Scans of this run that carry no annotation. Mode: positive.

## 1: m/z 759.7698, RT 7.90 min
MAJOR (above 50% of base peak) at m/z 759.771.
MINOR (below 10%) at m/z 81.095 / 87.069 / 89.086 / 133.123 / 177.164 / 210.176 / 232.195 / 283.341 / 309.372 / 419.343 / 739.783 / 755.818 / 756.829 / 757.760 / 757.831.

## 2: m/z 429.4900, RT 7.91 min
MAJOR (above 50% of base peak) at m/z 165.136.
MODERATE (10-50%) at m/z 166.142 / 203.160 / 429.488.
MINOR (below 10%) at m/z 83.109 / 93.098 / 95.079 / 97.129 / 109.132 / 119.118 / 122.104 / 136.122 / 137.137 / 138.174 / 143.127 / 150.141 / 164.124 / 164.162 / 167.107 / 179.157 / 191.157 / 205.175 / 217.185 / 231.205 / 245.213 / 275.270 / 411.486 / 427.473.

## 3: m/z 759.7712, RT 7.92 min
MAJOR (above 50% of base peak) at m/z 759.769.
MINOR (below 10%) at m/z 89.086 / 99.012 / 117.124 / 133.121 / 146.143 / 221.199 / 253.263 / 283.341 / 309.362 / 419.335 / 739.802 / 755.815 / 756.828 / 757.762 / 757.815.

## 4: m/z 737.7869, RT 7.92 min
MAJOR (above 50% of base peak) at m/z 737.795.
MODERATE (10-50%) at m/z 89.085 / 133.122 / 177.163 / 283.344 / 411.488.
MINOR (below 10%) at m/z 87.070 / 95.113 / 99.011 / 107.103 / 109.131 / 115.109 / 117.123 / 165.141 / 191.228 / 203.233 / 221.213 / 284.342 / 308.216 / 310.374 / 311.379 / 328.309 / 365.448 / 367.394 / 472.382 / 496.159 / 499.566 / 735.632.

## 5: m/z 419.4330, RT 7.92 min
MAJOR (above 50% of base peak) at m/z 149.064.
MODERATE (10-50%) at m/z 113.126 / 121.138 / 175.142 / 177.143 / 223.166 / 417.397 / 417.429.
MINOR (below 10%) at m/z 93.095 / 96.115 / 109.128 / 137.098 / 147.163 / 150.062 / 152.121 / 157.856 / 176.163 / 193.156 / 304.670 / 306.135 / 312.270 / 359.315 / 391.399 / 400.402 / 400.435 / 403.352 / 416.428.

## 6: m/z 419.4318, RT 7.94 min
MAJOR (above 50% of base peak) at m/z 149.064.
MINOR (below 10%) at m/z 91.078 / 95.075 / 98.129 / 111.151 / 121.077 / 128.095 / 150.924 / 159.159 / 167.075 / 167.114 / 172.172 / 177.115 / 192.230 / 217.241 / 234.173 / 285.333 / 294.253 / 299.302 / 347.339 / 399.398 / 405.448 / 417.419 / 417.482.

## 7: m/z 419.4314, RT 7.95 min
MAJOR (above 50% of base peak) at m/z 149.066.
MODERATE (10-50%) at m/z 83.108 / 107.116 / 111.152 / 153.096 / 167.063.
MINOR (below 10%) at m/z 87.072 / 99.014 / 148.158 / 175.106 / 190.219 / 279.272 / 310.233 / 338.316 / 405.429.

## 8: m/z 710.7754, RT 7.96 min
MAJOR (above 50% of base peak) at m/z 89.086 / 133.123 / 693.746 / 710.773.
MODERATE (10-50%) at m/z 118.126 / 121.132 / 125.126 / 156.150 / 159.182 / 165.137 / 183.165 / 227.266 / 243.264 / 275.790 / 283.346 / 300.342 / 337.419 / 355.364 / 365.442 / 435.487 / 471.560 / 499.567 / 539.023 / 649.705 / 692.749 / 694.733 / 694.776 / 695.763.

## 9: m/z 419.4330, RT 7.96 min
MAJOR (above 50% of base peak) at m/z 149.065.
MODERATE (10-50%) at m/z 137.171 / 153.095 / 167.079 / 190.133 / 199.161 / 203.140 / 227.265 / 245.295 / 417.432.
MINOR (below 10%) at m/z 81.096 / 121.062 / 151.113 / 151.151 / 153.130 / 158.119 / 160.164 / 161.081 / 176.159 / 177.136 / 186.190 / 189.129 / 191.151 / 195.138 / 212.171 / 312.378 / 416.482 / 417.492.

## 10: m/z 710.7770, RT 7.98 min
MAJOR (above 50% of base peak) at m/z 133.124 / 693.752 / 710.776.
MODERATE (10-50%) at m/z 87.071 / 89.087 / 91.081 / 93.101 / 114.087 / 123.153 / 129.110 / 177.164 / 192.160 / 221.199 / 233.243 / 265.244 / 283.343 / 309.362 / 311.389 / 339.712 / 365.448 / 371.068 / 649.726 / 656.477 / 694.764 / 695.756 / 697.731 / 707.717.
MINOR (below 10%) at m/z 654.521.

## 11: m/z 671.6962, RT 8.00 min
MAJOR (above 50% of base peak) at m/z 671.698.
MODERATE (10-50%) at m/z 669.681.
MINOR (below 10%) at m/z 79.078 / 89.085 / 91.081 / 124.112 / 143.148 / 158.174 / 179.153 / 225.189 / 262.326 / 272.270 / 280.341 / 283.337 / 284.352 / 293.325 / 311.385 / 319.266 / 324.326 / 331.278 / 357.371 / 371.743 / 392.784 / 493.558 / 650.780 / 650.811 / 668.787 / 669.815.

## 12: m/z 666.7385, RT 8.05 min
MAJOR (above 50% of base peak) at m/z 89.084 / 133.122 / 649.706 / 663.671 / 664.672 / 666.743.
MODERATE (10-50%) at m/z 83.901 / 93.097 / 108.118 / 115.108 / 117.123 / 124.114 / 137.173 / 163.121 / 165.134 / 217.823 / 221.200 / 276.735 / 283.344 / 300.366 / 366.820 / 445.513 / 479.075 / 543.598 / 605.631 / 632.770 / 650.711 / 650.798.

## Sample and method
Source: Homo sapiens
Acquired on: maXis
This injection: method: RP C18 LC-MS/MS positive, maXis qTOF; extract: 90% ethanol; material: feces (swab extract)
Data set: AMG 500 antibiotics 09222016
Keywords: Fecal, American Gut, antibiotic
Repository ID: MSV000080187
